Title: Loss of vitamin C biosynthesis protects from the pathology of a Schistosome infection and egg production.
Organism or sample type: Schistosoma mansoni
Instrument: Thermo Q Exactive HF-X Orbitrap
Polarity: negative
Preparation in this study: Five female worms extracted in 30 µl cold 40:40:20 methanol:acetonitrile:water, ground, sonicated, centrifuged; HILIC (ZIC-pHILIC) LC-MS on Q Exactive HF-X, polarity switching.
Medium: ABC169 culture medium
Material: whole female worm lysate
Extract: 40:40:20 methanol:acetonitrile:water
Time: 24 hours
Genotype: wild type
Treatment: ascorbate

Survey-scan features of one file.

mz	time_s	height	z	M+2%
115.004	284	3.4e5	-	-
225.088	284	2.9e5	-	-
235.014	284	2.0e5	-	-
328.152	284	1.6e5	-	-
186.041	284	1.5e5	-	-
239.140	284	1.3e5	-	-
228.993	284	1.3e5	-	-
92.025	284	1.1e5	-	-
129.103	284	9.5e4	-	-
267.146	285	1.5e6	1	-
169.098	285	6.7e5	-	-
224.166	285	5.4e5	1	-
173.009	285	4.0e5	-	-
226.997	285	3.7e5	-	-
232.033	285	2.4e5	-	-
112.988	285	1.7e5	-	-
210.983	285	1.2e5	-	-
205.035	285	9.2e4	-	-
205.065	286	1.5e5	-	-
226.013	286	1.3e5	-	-
246.981	287	1.2e5	-	-
284.162	287	1.1e5	-	-
105.030	287	1.1e5	-	-
142.998	288	1.0e6	-	-
258.146	288	7.3e5	1	-
339.200	288	2.1e5	-	-
181.009	288	1.5e5	-	-
150.031	288	1.2e5	-	-
283.255	288	9.4e4	-	-
260.104	288	9.1e4	-	-
101.061	289	2.5e6	-	-
196.056	289	2.5e5	-	-
223.020	289	2.2e5	-	-
225.402	289	1.3e5	-	-
147.012	289	1.0e5	-	-
166.015	289	9.6e4	-	-
304.098	289	9.2e4	-	-
195.033	290	1.0e6	1	-
71.014	290	8.6e5	-	-
179.029	290	7.4e5	-	-
